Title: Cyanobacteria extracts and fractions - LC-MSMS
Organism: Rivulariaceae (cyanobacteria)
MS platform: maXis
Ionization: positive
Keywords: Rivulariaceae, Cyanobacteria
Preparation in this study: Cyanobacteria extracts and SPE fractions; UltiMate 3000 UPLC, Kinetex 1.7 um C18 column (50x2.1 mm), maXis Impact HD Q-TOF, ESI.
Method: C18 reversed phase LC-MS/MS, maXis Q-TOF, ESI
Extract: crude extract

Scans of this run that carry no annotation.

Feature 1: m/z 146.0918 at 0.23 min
87.010 999
144.077 752
86.026 619
146.093 295
84.047 196
88.017 160
102.975 113
70.027 100
136.984 83
68.997 77
84.009 71
128.046 70
100.082 68
104.869 59
120.961 56
86.064 54
91.023 54
114.996 52
102.020 47
83.025 45
99.992 44
83.002 43

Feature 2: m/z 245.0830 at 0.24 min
245.083 999
113.004 530
120.052 415
127.021 306
134.000 274
199.161 257
177.988 211
161.006 176
128.041 163
142.992 158
173.009 154
112.019 149
152.119 142
215.061 131
189.014 126
185.011 124
142.011 109
158.093 107
118.990 101
86.062 99
159.978 96
84.010 94
114.996 91
103.025 88
154.991 87
235.048 86
123.996 84
130.043 84

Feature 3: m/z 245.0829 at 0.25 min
199.161 999
158.093 438
245.082 342
112.082 276
120.052 262
134.000 228
127.022 198
86.063 194
200.164 99
152.118 95
142.993 95
102.023 87
128.041 79
113.005 74
215.063 73
109.994 71
232.066 66
128.028 64
130.058 64
84.008 63
217.037 55
159.978 54
161.005 52
181.075 51
166.063 49
214.085 47
121.055 45
203.029 43

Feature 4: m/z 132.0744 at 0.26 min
86.062 999
69.032 139
84.011 114
87.066 85
103.022 71
130.040 51
81.977 43
119.005 43
70.031 38
72.042 29
103.999 27
117.028 27
101.004 22
79.986 22

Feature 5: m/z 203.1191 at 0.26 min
203.119 999
157.109 657
118.036 505
146.034 422
116.041 299
144.055 219
143.047 194
142.038 160
70.028 133
115.025 132
170.037 110
132.053 109
158.093 106
130.038 105
160.089 102
88.006 101
146.072 94
96.997 80
188.049 76
108.050 69
145.062 62
98.064 60
128.042 58
142.992 56
100.977 50
112.082 50
117.041 43
188.087 43

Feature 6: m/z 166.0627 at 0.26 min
120.052 999
103.023 818
121.056 115
91.021 80
93.038 74
104.026 69
77.004 47
79.020 39
119.044 27
95.016 27
105.013 22
118.037 21

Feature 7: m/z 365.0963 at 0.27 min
203.033 999
365.097 337
185.020 110
363.153 98
204.037 57
144.040 36
120.051 28
105.039 21
245.079 21

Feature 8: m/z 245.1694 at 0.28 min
245.170 999
199.160 565
158.093 222
112.082 189
86.063 139
214.089 101
134.000 68
102.023 63
200.163 53
140.081 43
113.004 37
120.051 36
73.987 34
159.098 33
130.094 33
98.065 30
113.086 30
130.059 30
133.008 28
142.992 28
215.063 26
127.023 25
171.028 25
185.143 24
186.092 23
212.065 23
128.043 22
111.051 22

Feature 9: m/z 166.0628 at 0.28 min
120.052 999
103.023 840
91.021 128
93.037 108
104.026 91
121.056 71
160.088 57
77.002 55
119.043 41
105.013 40
79.019 40
118.036 37
84.926 33
94.036 31
107.018 25
108.050 22

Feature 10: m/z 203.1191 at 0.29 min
203.119 999
157.109 697
116.041 263
70.029 146
118.036 128
146.034 90
88.006 78
108.050 77
158.112 60
144.052 57
130.992 54
142.992 51
118.989 50
143.047 44
178.999 41
112.083 39
96.994 38
161.005 38
160.054 37
154.993 36
158.092 36
146.073 35
132.053 35
173.007 33
159.067 32
185.010 32
130.038 31
98.030 29

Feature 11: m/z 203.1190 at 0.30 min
203.118 999
157.109 650
116.042 221
70.029 96
154.995 89
88.006 78
158.112 75
146.033 75
108.050 74
142.993 73
60.042 50
143.046 49
161.001 43
185.007 43
172.017 43
118.036 42
160.049 41
130.990 40
146.070 39
145.008 38
112.083 35
190.028 30
158.093 30
112.977 29
144.039 29
117.046 29
58.028 28
144.022 27

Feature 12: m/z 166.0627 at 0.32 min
120.052 999
103.023 847
84.925 141
91.021 116
121.057 96
105.014 77
77.003 72
104.027 71
160.091 60
79.020 52
93.039 49
166.063 45
115.024 41
118.035 40
108.050 40
102.976 39
120.999 37
147.003 37
119.044 36
142.993 36
95.017 31
139.046 26
134.034 26
94.035 25
135.040 24
110.041 22
137.032 22
154.994 22

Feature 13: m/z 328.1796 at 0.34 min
328.180 999
310.168 414
281.140 205
239.090 201
213.072 192
267.125 135
311.171 91
268.122 59
263.129 56
239.124 54
241.102 53
253.145 51
282.142 50
110.066 50
278.117 42
253.105 40
293.142 40
249.105 37
214.077 34
240.090 34
173.038 34
201.068 32
275.128 32
211.092 31
258.097 31
209.077 31
326.168 31
163.062 30

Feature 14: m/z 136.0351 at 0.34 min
91.021 999
119.006 551
136.035 260
92.023 125
91.991 111
110.005 99
120.008 39
82.005 39
64.999 38
109.020 35
110.028 32
94.031 32
77.998 30
94.008 26
107.017 20

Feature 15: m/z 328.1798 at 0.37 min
310.169 999
328.180 649
311.170 256
326.166 251
281.140 156
239.090 155
213.073 107
292.152 95
169.052 83
239.127 83
282.141 75
267.120 74
250.083 66
225.073 62
211.056 62
185.084 61
136.034 58
240.090 55
197.077 53
105.037 52
293.137 51
240.125 50
199.052 49
315.105 49
166.064 48
249.072 48
251.086 48
196.079 47

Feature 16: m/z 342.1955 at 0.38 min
342.196 999
227.089 383
253.107 192
324.185 150
269.176 120
255.121 119
307.158 114
110.066 108
281.138 107
265.108 98
253.142 96
225.110 86
152.121 65
289.147 63
255.160 62
199.090 53
254.150 52
295.154 51
306.172 51
228.092 50
183.091 46
256.124 42
325.190 41
340.179 41
266.112 37
227.125 36
308.161 35
254.111 35

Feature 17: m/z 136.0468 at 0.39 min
91.020 999
119.006 946
120.999 213
91.991 185
110.004 115
92.021 99
94.031 93
94.010 90
110.029 74
96.012 71
77.998 66
120.009 65
93.024 60
82.005 47
109.019 42
79.006 37
95.015 32
65.001 27
125.019 26
123.995 25
105.037 25
118.036 24

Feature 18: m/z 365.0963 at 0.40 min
203.033 999
365.096 401
185.019 119
136.035 63
204.036 58
205.040 31
285.090 29
289.127 28
363.138 26
153.029 25
131.025 23
93.038 23
121.035 22
148.995 22
347.186 22

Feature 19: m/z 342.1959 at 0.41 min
342.196 999
295.157 213
253.106 174
227.089 114
281.140 87
324.185 58
263.129 52
277.144 47
110.067 43
296.161 41
211.093 39
307.159 35
199.056 34
225.108 34
253.143 34
239.089 33
258.098 32
312.148 30
251.090 29
254.108 27
267.122 27
255.119 26
254.148 25
201.071 24
187.053 24
265.106 24
340.182 24
173.036 22

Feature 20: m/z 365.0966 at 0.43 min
203.033 999
365.096 519
185.019 161
136.035 104
204.035 79
247.919 33
262.128 33
320.183 31
121.073 31
160.050 29
355.946 25
210.061 24
347.178 24
205.040 24
363.177 23
187.090 21
274.114 21
303.105 21
275.074 21
211.067 21
159.062 20
163.026 20

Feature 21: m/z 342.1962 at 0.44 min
342.195 999
253.107 205
295.155 192
281.141 118
324.185 65
296.159 56
227.091 53
211.091 52
254.109 44
110.067 42
225.110 40
307.156 39
253.144 38
263.125 35
201.072 32
277.145 30
199.056 30
225.076 29
237.111 29
239.088 27
199.091 27
251.090 26
280.132 26
136.036 25
279.124 25
255.123 24
265.104 24
258.095 23

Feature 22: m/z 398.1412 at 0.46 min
182.028 999
266.091 754
283.046 384
248.080 264
267.100 141
203.033 93
203.056 84
200.070 67
115.931 65
120.052 65
183.028 64
184.023 63
245.034 58
367.191 58
231.053 56
268.092 52
136.034 51
253.074 49
172.044 48
396.206 48
137.029 47
180.152 47
133.072 45
253.013 45
368.181 45
134.028 45
205.035 44
291.118 44

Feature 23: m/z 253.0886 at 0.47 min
253.089 999
193.062 394
137.020 356
105.038 135
195.042 134
206.053 130
146.034 126
140.083 114
251.159 109
142.006 102
177.039 102
193.028 99
108.047 94
98.028 89
183.042 83
222.092 80
118.056 79
218.055 76
119.988 75
126.014 72
151.063 72
177.016 70
191.060 70
104.972 69
124.996 66
91.020 66
144.991 64
181.031 63

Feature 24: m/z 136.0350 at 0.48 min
119.007 999
91.021 401
136.035 373
94.030 164
110.005 104
94.009 93
107.020 93
120.012 82
91.990 81
77.998 37
93.023 37

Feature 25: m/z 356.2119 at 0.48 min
356.211 999
241.104 440
343.142 430
320.191 360
180.153 325
338.202 307
110.066 289
160.087 266
136.034 260
197.107 214
152.120 202
178.078 198
326.139 171
222.033 150
291.146 139
216.151 132
311.181 130
97.032 121
217.066 119
299.091 112
297.122 111
322.133 111
137.033 103
295.159 103
344.152 102
120.051 100
223.036 100
168.017 98

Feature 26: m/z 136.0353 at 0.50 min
119.007 999
136.035 688
91.021 411
110.004 194
94.033 185
91.991 158
94.008 123
92.021 104
82.004 88
120.010 67
109.022 57
123.038 52

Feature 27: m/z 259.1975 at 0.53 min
168.115 999
114.098 738
210.141 519
114.037 346
156.125 253
169.118 150
219.082 147
211.144 123
139.096 88
95.053 86
200.141 83
84.926 64
133.074 61
91.020 56
147.022 54
130.038 52
136.036 51
159.009 49
158.050 48
211.061 48
140.991 47
107.054 45
185.042 45
97.069 44
146.127 42
173.049 41
81.010 40
195.033 40

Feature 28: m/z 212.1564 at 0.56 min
152.118 999
170.131 790
179.084 204
133.074 178
212.157 165
107.055 161
197.097 131
135.090 110
105.039 96
161.072 91
91.021 80
109.071 79
126.099 77
153.121 70
93.036 62
119.056 53
171.133 46
110.067 42
83.017 33
84.925 33
81.035 31
123.017 30
82.030 30
124.082 30
95.053 28
117.041 28
151.086 28
168.080 27

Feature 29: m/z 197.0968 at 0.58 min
133.074 999
105.039 890
91.021 465
107.054 460
179.085 324
161.072 194
93.037 147
131.059 136
110.054 134
119.056 128
95.016 113
109.044 87
117.041 86
103.023 86
134.076 86
115.024 85
79.020 84
146.047 72
151.089 72
81.035 71
135.090 65
119.029 64
107.019 60
120.061 58
118.046 55
123.086 51
137.069 51
106.043 50

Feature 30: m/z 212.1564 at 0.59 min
152.119 999
170.130 798
98.944 286
107.056 192
179.083 188
119.057 162
131.902 152
133.075 150
84.926 138
212.158 136
90.871 127
91.021 126
110.946 122
149.915 114
126.099 101
168.080 100
196.161 99
154.134 98
166.060 95
197.097 95
133.006 93
97.032 90
161.077 84
67.016 83
106.035 82
165.107 82
167.130 79
135.089 75

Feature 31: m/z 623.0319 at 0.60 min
623.032 999
540.004 873
477.985 319
558.015 276
393.964 184
475.989 182
455.982 162
413.970 111
415.966 107
541.006 94
331.944 83
351.951 83
289.929 66
457.979 47
478.984 39
269.923 38

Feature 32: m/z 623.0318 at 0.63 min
623.032 999
540.004 840
477.984 322
558.016 277
393.963 185
475.989 179
455.982 159
415.967 118
413.970 110
541.007 95
331.942 94
351.950 74
289.931 62
457.979 56
395.959 43
353.947 42
269.922 42
290.916 40
478.982 38
291.925 36
329.948 36

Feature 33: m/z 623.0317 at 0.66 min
623.032 999
540.005 768
477.986 298
558.015 264
475.989 158
393.964 156
455.983 150
415.967 103
413.970 94
541.005 85
331.943 76
351.950 64
457.978 54
289.929 47

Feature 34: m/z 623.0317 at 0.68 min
623.032 999
540.004 834
477.985 308
558.016 258
475.990 178
393.963 163
455.981 152
413.970 113
415.965 111
541.006 97
331.943 95
351.951 69
289.931 58
457.980 51
478.985 38
353.945 38

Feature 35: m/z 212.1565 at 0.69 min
152.119 999
170.131 390
212.155 250
109.072 89
171.133 65
153.124 64
84.021 59
110.944 51
84.926 49
126.099 48
110.065 45
167.132 41
93.039 40
81.037 37
131.902 35
195.131 33
67.017 32
114.100 32
124.080 30
98.944 29
133.071 26
95.054 26
123.008 26
194.146 26
121.034 24
126.017 24
125.084 23
82.030 22

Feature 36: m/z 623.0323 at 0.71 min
623.032 999
540.004 870
477.985 324
558.015 283
475.988 181
393.963 178
455.984 157
415.966 127
413.970 116
331.944 97
541.009 86
351.950 83
457.979 52
289.930 52
478.982 41
373.954 38
395.959 38
269.922 36

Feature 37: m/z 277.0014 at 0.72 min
277.002 999
275.004 942
261.978 756
259.979 529
196.078 211
195.072 151
181.053 108
262.979 93
260.981 56
228.070 51
155.048 42
197.080 36
117.043 35
144.058 34
80.013 33
131.058 31
173.111 26
180.049 24
159.065 24
263.981 24
136.048 23
146.010 22
105.039 22
194.914 22
274.196 22
84.925 21
107.055 21
147.092 21

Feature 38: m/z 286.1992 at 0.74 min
186.102 999
286.199 685
100.056 360
268.186 120
88.053 96
127.060 79
142.071 70
187.104 67
105.039 59
168.088 58
126.075 56
81.035 45
98.028 44
71.023 43
180.081 41
113.043 38
130.059 32
132.036 31
102.062 27
160.089 27
168.116 27
195.067 27
121.034 26
109.070 26
183.091 24
171.092 23
95.053 23
252.928 22

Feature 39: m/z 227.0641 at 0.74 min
167.038 999
185.049 552
140.023 175
186.056 43
168.037 36
150.984 26
213.045 25
225.028 23

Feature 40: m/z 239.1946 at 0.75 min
239.195 999
151.098 471
95.028 263
169.111 203
105.039 98
128.033 36
170.118 30
152.101 28
145.998 27
141.025 26
81.008 25
107.053 23
165.118 22
95.054 21
82.014 19
163.087 19
121.072 18
219.011 18
110.943 17
84.927 17
216.000 17
120.019 17
181.020 16
68.995 15
135.018 15
185.066 15
205.102 15

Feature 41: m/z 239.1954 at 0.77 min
239.193 999
151.098 688
95.029 392
169.110 296
105.038 138
84.993 67
170.115 58
81.010 52
129.042 49
152.104 48
151.983 47
181.071 46
135.056 42
132.017 41
109.036 41
142.973 40
116.957 39
139.096 38
134.072 38
148.986 37
209.032 34

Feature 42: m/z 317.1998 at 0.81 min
163.049 999
133.074 223
177.068 221
188.061 209
161.073 200
229.115 152
159.091 144
121.071 139
105.040 135
143.059 129
131.058 111
213.140 111
257.113 111
148.054 105
145.076 102
169.077 102
164.051 100
107.056 100
147.055 99
300.153 95
120.061 94
123.052 88
165.066 86
174.076 86
234.106 83
133.039 82
81.036 82
159.057 74

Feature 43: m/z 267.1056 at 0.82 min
267.106 999
209.060 240
249.094 216
193.063 134
183.165 89
130.971 78
105.039 65
209.095 58
173.046 57
133.039 54
243.033 53
148.051 53
177.033 53
229.060 53
165.067 52
135.057 51
181.993 48
101.032 48
235.163 48
121.072 47
250.104 47

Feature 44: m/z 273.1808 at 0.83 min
105.039 999
273.181 928
185.085 508
106.043 117
259.978 83
103.024 65
169.111 57
84.925 47
186.088 42
243.169 41
204.100 38
117.038 35
203.098 32
255.168 32
271.162 32
130.973 29
71.013 28
109.035 27
201.086 23
161.073 23
166.999 22
146.038 21
153.064 21
131.058 20

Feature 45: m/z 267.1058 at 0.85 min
267.106 999
209.059 484
183.164 456
249.097 207
193.063 149
123.979 91
145.996 85
121.037 80
79.020 78
206.103 65
159.092 64
173.072 64
112.070 62
119.055 59
207.085 59
119.021 59
148.985 58
163.980 57
177.064 55
237.036 54
144.039 51
190.136 51
187.012 51
148.013 49
180.989 47

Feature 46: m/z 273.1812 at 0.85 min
105.039 999
273.182 947
185.086 378
103.022 126
106.043 105
95.027 72
151.097 69
259.982 53
79.019 37
203.096 33
158.074 32
243.172 31
81.011 29
186.089 29
105.012 27
173.084 24
229.059 23
133.073 23
93.038 22
81.033 22
228.072 22
107.053 21
213.024 21

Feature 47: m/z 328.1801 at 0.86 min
269.187 999
310.168 687
328.180 616
213.072 373
105.040 360
110.065 254
270.191 180
165.116 127
199.100 89
293.145 78
326.161 73
231.083 68
311.171 57
107.054 54
237.085 53
214.070 52
297.067 52
150.101 50
136.030 48
197.108 47
103.022 46
247.070 44
281.144 42
265.144 41
181.082 41
253.082 41
200.105 41
159.022 39

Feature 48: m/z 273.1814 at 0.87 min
105.039 999
273.183 734
95.027 127
151.097 120
185.084 89
106.042 84
103.023 82
79.020 64
203.098 61
84.926 41
107.018 35
93.035 27
247.069 26
184.058 25

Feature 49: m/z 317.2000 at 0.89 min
229.115 999
257.113 325
105.040 274
107.056 202
119.056 146
271.133 138
133.073 137
163.048 112
159.093 109
161.073 109
121.070 102
175.090 100
234.106 91
173.107 86
177.066 86
143.062 85
135.089 81
95.052 78
289.146 76
172.078 74
158.080 72
91.022 71
195.105 69
258.119 65
186.088 64
225.111 64
267.086 61
96.015 61

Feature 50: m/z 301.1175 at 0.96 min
130.974 999
148.987 855
293.040 545
156.012 411
166.999 342
191.002 342
217.020 239
81.036 198
203.003 188
259.116 177
233.015 150
158.971 143
227.008 124
98.944 78
218.999 74
147.006 72
133.072 69
176.986 65
221.015 63
159.093 60
145.075 58
142.976 57
95.016 57
209.014 57
294.046 54
109.071 53
121.037 52
131.977 52

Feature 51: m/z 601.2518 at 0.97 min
601.251 999
347.142 216
365.154 144
311.054 114
293.040 95
349.158 87
191.001 77
329.131 76
130.974 73
503.175 71
348.144 51
148.987 47
350.162 43
203.002 42
383.166 33
279.078 26
368.175 24
407.167 24
172.990 23
209.015 23
398.904 22
330.140 22
217.021 21
339.108 21
331.179 20
517.952 20
267.075 19
223.140 19
